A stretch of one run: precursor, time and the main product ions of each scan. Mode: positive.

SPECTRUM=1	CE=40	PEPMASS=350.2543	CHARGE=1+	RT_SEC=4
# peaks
[350.2532]=440;
[285.9456]=150;
[240.9787]=148;
[218.1575]=300;
[182.1815]=155;
[171.1204]=1000;
[133.1049]=552;
[107.0532]=142;
[105.0736]=784;
[105.0569]=166

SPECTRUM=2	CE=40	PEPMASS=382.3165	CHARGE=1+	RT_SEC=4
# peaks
[301.7986]=1000;
[273.9285]=417;
[210.4650]=446;
[97.7696]=431;
[82.5109]=401;
[58.8551]=417

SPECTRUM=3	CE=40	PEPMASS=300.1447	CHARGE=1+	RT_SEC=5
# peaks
[300.1449]=1000;
[282.1333]=34;
[106.0657]=485;
[93.0582]=86;
[70.0106]=20

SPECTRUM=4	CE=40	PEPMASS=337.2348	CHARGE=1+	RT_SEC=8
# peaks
[337.2346]=1000;
[301.7946]=251;
[127.8708]=112;
[108.8651]=117;
[80.9486]=132;
[59.0500]=120

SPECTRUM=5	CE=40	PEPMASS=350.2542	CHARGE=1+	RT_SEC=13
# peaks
[350.2555]=453;
[301.7829]=290;
[171.1198]=1000;
[143.0897]=259;
[133.1052]=780;
[107.0537]=165;
[105.0735]=885;
[93.0374]=162;
[77.0429]=176

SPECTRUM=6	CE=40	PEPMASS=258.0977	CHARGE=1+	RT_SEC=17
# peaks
[258.0967]=1000;
[240.0875]=76;
[186.0588]=79;
[106.0657]=417;
[93.0581]=145

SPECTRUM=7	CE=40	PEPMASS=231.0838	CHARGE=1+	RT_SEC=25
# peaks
[231.0846]=1000;
[171.0632]=57;
[141.0012]=55;
[125.1251]=44;
[62.9452]=45

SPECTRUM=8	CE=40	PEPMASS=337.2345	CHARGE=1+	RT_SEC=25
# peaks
[337.2352]=1000;
[301.8046]=25

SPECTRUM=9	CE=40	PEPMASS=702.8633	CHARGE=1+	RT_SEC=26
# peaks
[430.9156]=105;
[362.9279]=326;
[301.7915]=62;
[294.9399]=89;
[226.9517]=806;
[226.9263]=46;
[158.9643]=471;
[133.0863]=45;
[90.9774]=1000;
[89.0605]=40

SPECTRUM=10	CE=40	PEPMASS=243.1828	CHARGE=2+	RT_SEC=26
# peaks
[424.3051]=40;
[302.1962]=289;
[243.1831]=479;
[202.1075]=38;
[193.1388]=78;
[123.1172]=290;
[102.0919]=1000;
[84.0815]=92;
[81.0707]=168;
[62.0609]=140

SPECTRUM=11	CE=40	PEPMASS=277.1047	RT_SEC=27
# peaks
[237.1893]=833;
[97.9600]=742;
[93.9284]=706;
[91.0367]=1000;
[87.9629]=690

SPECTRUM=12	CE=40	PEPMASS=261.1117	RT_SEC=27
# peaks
[261.1103]=1000;
[259.2850]=9;
[243.1014]=149;
[217.1054]=74

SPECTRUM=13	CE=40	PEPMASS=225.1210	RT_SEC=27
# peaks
[225.1232]=1000;
[181.8449]=28;
[165.0901]=54;
[150.0642]=29;
[123.0808]=49;
[105.0703]=31;
[95.0862]=44;
[95.0502]=40;
[69.0455]=66;
[69.0344]=46

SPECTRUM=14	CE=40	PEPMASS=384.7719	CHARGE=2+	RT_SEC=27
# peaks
[585.3764]=66;
[384.7726]=704;
[202.1078]=132;
[145.0499]=62;
[128.1075]=46;
[123.1173]=174;
[102.0920]=1000;
[84.0816]=194;
[81.0707]=149;
[62.0610]=66

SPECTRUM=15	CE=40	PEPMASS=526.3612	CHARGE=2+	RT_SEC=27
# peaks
[868.5522]=61;
[526.3621]=910;
[375.7689]=48;
[202.1078]=172;
[145.0498]=77;
[128.1075]=57;
[123.1173]=151;
[102.0920]=1000;
[84.0816]=297;
[81.0707]=137

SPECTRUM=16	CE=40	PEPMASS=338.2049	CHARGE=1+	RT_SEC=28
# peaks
[338.2051]=1000;
[301.8148]=8;
[301.7797]=13;
[101.0604]=10

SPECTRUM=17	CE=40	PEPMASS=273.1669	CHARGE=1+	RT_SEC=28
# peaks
[273.1672]=1000;
[90.9774]=23

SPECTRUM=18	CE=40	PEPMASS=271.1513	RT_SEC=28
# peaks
[271.1516]=1000;
[197.0795]=57;
[171.0629]=27;
[137.0577]=11;
[135.0030]=40;
[123.0418]=16;
[110.8610]=8;
[102.0927]=7;
[90.9690]=8;
[81.0707]=14

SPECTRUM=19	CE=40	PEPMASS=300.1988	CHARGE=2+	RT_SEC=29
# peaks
[300.1989]=920;
[216.1235]=390;
[202.1077]=342;
[193.1388]=761;
[159.0655]=236;
[123.1173]=462;
[102.0920]=1000;
[99.0448]=214;
[84.0816]=243;
[81.0707]=374

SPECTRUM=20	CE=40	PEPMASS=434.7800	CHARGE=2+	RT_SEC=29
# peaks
[434.7809]=1000;
[334.7283]=233;
[284.1850]=99;
[202.1077]=519;
[145.0498]=208;
[123.1173]=293;
[102.0920]=809;
[84.0816]=329;
[81.0707]=260;
[62.0610]=62

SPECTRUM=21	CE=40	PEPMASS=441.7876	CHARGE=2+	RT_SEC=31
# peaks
[441.7886]=1000;
[334.7280]=230;
[216.1234]=286;
[202.1076]=253;
[159.0655]=130;
[145.0498]=118;
[123.1172]=323;
[102.0920]=925;
[84.0816]=359;
[81.0707]=297

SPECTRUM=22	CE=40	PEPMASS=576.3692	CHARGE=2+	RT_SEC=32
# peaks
[576.3712]=1000;
[476.3186]=65;
[284.1873]=85;
[202.1076]=592;
[145.0499]=312;
[123.1171]=322;
[102.0920]=756;
[99.0449]=68;
[84.0816]=525;
[81.0707]=237

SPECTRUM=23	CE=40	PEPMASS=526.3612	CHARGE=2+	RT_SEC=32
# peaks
[868.5571]=57;
[526.3621]=1000;
[375.7669]=46;
[327.2034]=56;
[202.1077]=171;
[145.0501]=68;
[123.1173]=144;
[102.0920]=970;
[84.0816]=285;
[81.0707]=139

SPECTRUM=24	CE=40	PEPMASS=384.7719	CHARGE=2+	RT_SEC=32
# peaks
[384.7734]=420;
[317.8817]=235;
[202.1079]=509;
[193.1391]=176;
[145.0497]=241;
[123.1173]=348;
[102.0920]=1000;
[84.0816]=320;
[81.0707]=365;
[59.0500]=354

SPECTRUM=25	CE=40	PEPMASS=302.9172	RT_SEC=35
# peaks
[302.9179]=448;
[224.9557]=22;
[201.9420]=62;
[88.0223]=1000;
[72.9990]=31;
[69.0456]=29

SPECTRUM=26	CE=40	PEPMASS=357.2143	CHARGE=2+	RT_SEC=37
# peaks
[357.2152]=885;
[250.1547]=951;
[216.1234]=1000;
[159.0656]=624;
[143.0944]=413;
[123.1173]=610;
[115.0396]=366;
[99.0447]=549;
[84.0816]=384;
[81.0707]=421

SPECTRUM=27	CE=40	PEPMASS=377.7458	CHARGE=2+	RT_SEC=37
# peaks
[377.7465]=868;
[371.2177]=171;
[202.1077]=463;
[193.1388]=675;
[145.0496]=209;
[123.1173]=566;
[121.1016]=254;
[102.0920]=1000;
[84.0816]=189;
[81.0706]=427

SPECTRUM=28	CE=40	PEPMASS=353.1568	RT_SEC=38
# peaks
[353.1566]=1000;
[301.7902]=34;
[279.1554]=22;
[171.1482]=27

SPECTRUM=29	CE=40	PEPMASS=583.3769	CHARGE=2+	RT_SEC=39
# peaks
[583.3810]=1000;
[285.1812]=166;
[216.1243]=278;
[202.1082]=271;
[159.0660]=182;
[145.0503]=204;
[123.1169]=390;
[102.0921]=812;
[84.0816]=718;
[81.0704]=324

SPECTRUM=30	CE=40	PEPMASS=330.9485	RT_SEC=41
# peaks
[330.9485]=581;
[301.7971]=84;
[201.9407]=157;
[200.1967]=29;
[116.0533]=503;
[113.0606]=50;
[98.9848]=169;
[88.0224]=1000;
[72.0819]=39;
[59.9913]=217

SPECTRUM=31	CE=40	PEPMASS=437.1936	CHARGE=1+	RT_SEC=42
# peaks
[437.1935]=1000;
[314.9408]=33;
[293.0151]=42;
[279.7564]=33;
[210.1858]=104;
[113.0606]=51;
[73.8914]=37;
[54.0532]=31

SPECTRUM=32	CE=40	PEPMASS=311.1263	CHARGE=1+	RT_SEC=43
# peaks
[311.1266]=1000;
[301.8031]=169;
[237.1109]=86;
[209.1176]=160;
[142.9389]=444;
[121.1035]=87;
[99.0829]=71;
[95.0858]=112;
[67.0555]=117;
[57.0709]=84

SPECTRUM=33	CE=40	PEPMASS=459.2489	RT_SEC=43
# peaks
[361.2784]=307;
[301.8019]=530;
[163.9247]=295;
[163.0718]=289;
[119.0866]=1000;
[107.0867]=321;
[88.1131]=313;
[59.0614]=478;
[52.9580]=276

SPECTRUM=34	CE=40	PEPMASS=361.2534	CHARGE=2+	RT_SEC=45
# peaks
[361.2539]=1000;
[338.2326]=303;
[302.1962]=109;
[195.1384]=90;
[123.1174]=259;
[109.1017]=47;
[102.0920]=606;
[84.0815]=116;
[81.0706]=146;
[62.0610]=62

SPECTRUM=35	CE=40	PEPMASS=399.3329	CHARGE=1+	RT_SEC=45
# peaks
[341.2800]=28;
[59.0613]=1000

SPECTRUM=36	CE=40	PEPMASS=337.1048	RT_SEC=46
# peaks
[337.1051]=1000;
[301.8088]=33;
[301.7749]=36;
[210.9751]=25;
[87.1181]=21;
[80.9930]=27;
[64.8942]=22;
[63.9897]=23;
[61.9075]=23

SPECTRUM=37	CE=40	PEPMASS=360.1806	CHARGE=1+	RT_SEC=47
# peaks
[330.0620]=670;
[301.8053]=1000;
[121.3060]=501;
[90.0993]=560;
[76.2787]=535;
[75.2042]=509;
[68.4063]=537;
[65.6544]=473;
[50.4805]=517;
[50.1733]=498

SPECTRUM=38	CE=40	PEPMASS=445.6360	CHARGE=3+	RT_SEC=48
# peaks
[500.6530]=333;
[445.6364]=1000;
[301.7855]=485;
[145.0496]=241;
[123.1176]=543;
[111.8623]=249;
[102.0920]=996;
[97.7251]=255

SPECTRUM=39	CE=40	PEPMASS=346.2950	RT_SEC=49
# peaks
[301.7959]=939;
[241.1210]=656;
[172.0103]=532;
[95.0861]=555;
[91.0552]=905;
[80.9490]=1000

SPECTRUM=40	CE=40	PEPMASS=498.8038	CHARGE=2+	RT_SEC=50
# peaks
[498.8048]=1000;
[391.7429]=591;
[216.1235]=611;
[202.1074]=333;
[159.0657]=343;
[123.1173]=504;
[102.0920]=248;
[99.0447]=310;
[84.0816]=528;
[81.0708]=388

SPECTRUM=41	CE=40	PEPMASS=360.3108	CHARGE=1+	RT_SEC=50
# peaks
[301.7947]=1000;
[269.1065]=489;
[189.5901]=429;
[176.5970]=409;
[125.7283]=388;
[95.6700]=393;
[93.1686]=397

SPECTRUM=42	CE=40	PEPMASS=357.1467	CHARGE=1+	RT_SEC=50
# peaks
[357.1479]=1000;
[340.3395]=190;
[316.9791]=83;
[308.8044]=90;
[301.7852]=166;
[269.2659]=140;
[262.2441]=82;
[112.1129]=101;
[90.9775]=91;
[72.0816]=200

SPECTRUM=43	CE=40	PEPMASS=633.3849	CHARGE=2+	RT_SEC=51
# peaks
[633.3853]=1000;
[433.9205]=126;
[216.1255]=159;
[202.1080]=293;
[145.0503]=170;
[123.1177]=149;
[103.2420]=107

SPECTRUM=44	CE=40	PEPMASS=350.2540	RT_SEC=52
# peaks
[350.2551]=431;
[301.7903]=202;
[218.1577]=185;
[171.1200]=1000;
[143.0895]=180;
[133.1046]=710;
[109.0326]=162;
[107.0527]=151;
[105.0737]=856;
[56.0505]=180

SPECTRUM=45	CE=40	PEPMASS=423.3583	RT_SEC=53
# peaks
[423.3595]=911;
[388.3215]=939;
[370.3134]=532;
[301.7970]=924;
[107.0862]=646;
[105.0708]=514;
[95.0865]=670;
[93.0709]=579;
[81.0708]=1000;
[67.0552]=583

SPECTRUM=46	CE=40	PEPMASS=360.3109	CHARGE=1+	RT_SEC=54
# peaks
[301.7802]=1000;
[173.8734]=539;
[162.9906]=502;
[81.0711]=660;
[79.1144]=518

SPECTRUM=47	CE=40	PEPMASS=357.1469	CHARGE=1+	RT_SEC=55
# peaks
[357.1470]=1000;
[301.8047]=132;
[301.7692]=72;
[196.2061]=59;
[143.0991]=62;
[124.1206]=58;
[90.9775]=88;
[86.0150]=65;
[84.0823]=67;
[60.9693]=55

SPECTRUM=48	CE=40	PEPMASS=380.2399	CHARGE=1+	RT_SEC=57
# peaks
[301.8107]=39;
[130.1578]=33;
[89.0605]=48;
[88.1129]=1000

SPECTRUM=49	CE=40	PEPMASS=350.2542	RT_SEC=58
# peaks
[350.2548]=440;
[333.2839]=230;
[301.7877]=244;
[218.1573]=213;
[171.1199]=1000;
[135.0835]=170;
[133.1048]=629;
[115.0951]=189;
[113.0604]=194;
[105.0738]=850

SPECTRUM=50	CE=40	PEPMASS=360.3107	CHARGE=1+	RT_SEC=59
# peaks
[217.5503]=867;
[106.7491]=891;
[60.6123]=792;
[54.2925]=1000;
[51.8419]=808

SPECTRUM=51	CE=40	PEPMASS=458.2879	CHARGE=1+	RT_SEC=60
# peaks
[332.0911]=76;
[301.8085]=89;
[115.0759]=1000;
[88.1131]=238

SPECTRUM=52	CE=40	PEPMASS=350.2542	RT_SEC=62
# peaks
[350.2551]=322;
[333.2802]=272;
[218.1578]=144;
[171.1202]=1000;
[143.0893]=188;
[135.0843]=204;
[133.1048]=719;
[115.0948]=164;
[107.0527]=148;
[105.0735]=812

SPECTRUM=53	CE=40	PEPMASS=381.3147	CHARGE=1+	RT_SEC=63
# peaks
[381.3164]=1000;
[363.3026]=238;
[301.7823]=423;
[161.1327]=224;
[145.1020]=186;
[128.8861]=169;
[119.0860]=186;
[105.0702]=394;
[93.0706]=175;
[81.0706]=482

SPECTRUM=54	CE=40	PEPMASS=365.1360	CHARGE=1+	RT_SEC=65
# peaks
[365.1366]=1000;
[337.7016]=43;
[301.7814]=69;
[134.0675]=36

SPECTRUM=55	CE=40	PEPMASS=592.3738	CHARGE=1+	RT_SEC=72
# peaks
[524.2334]=583;
[301.8060]=858;
[301.7750]=484;
[184.0739]=1000;
[89.0607]=447;
[59.9213]=421

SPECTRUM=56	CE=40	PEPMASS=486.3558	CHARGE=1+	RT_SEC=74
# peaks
[88.1129]=1000

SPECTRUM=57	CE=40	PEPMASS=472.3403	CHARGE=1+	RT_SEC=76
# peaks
[399.2534]=103;
[301.7843]=63;
[109.0492]=43;
[88.1127]=42;
[74.0973]=1000;
[66.9761]=45

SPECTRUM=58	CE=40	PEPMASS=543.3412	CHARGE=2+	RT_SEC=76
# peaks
[762.6931]=68;
[578.4622]=62;
[301.7844]=136;
[241.8484]=62;
[168.4468]=59;
[167.8732]=59;
[133.0863]=80;
[105.0704]=1000;
[102.1286]=94;
[89.0607]=125

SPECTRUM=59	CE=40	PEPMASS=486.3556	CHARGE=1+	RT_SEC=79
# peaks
[358.7632]=77;
[301.7816]=199;
[272.0652]=83;
[123.9276]=84;
[88.1129]=1000;
[68.0603]=74

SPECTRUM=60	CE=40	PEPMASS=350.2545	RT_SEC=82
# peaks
[350.2549]=583;
[301.7953]=201;
[218.1583]=193;
[171.1205]=1000;
[156.1205]=145;
[143.0888]=155;
[133.1042]=611;
[115.0943]=160;
[107.0530]=241;
[105.0735]=846

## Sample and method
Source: Homo sapiens
MS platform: Thermo Q Exactive HF hybrid Orbitrap
Time: 4 days
Treatment: mock infection (DMEM only)
Strain: A549
Material: A549 cells
Dataset: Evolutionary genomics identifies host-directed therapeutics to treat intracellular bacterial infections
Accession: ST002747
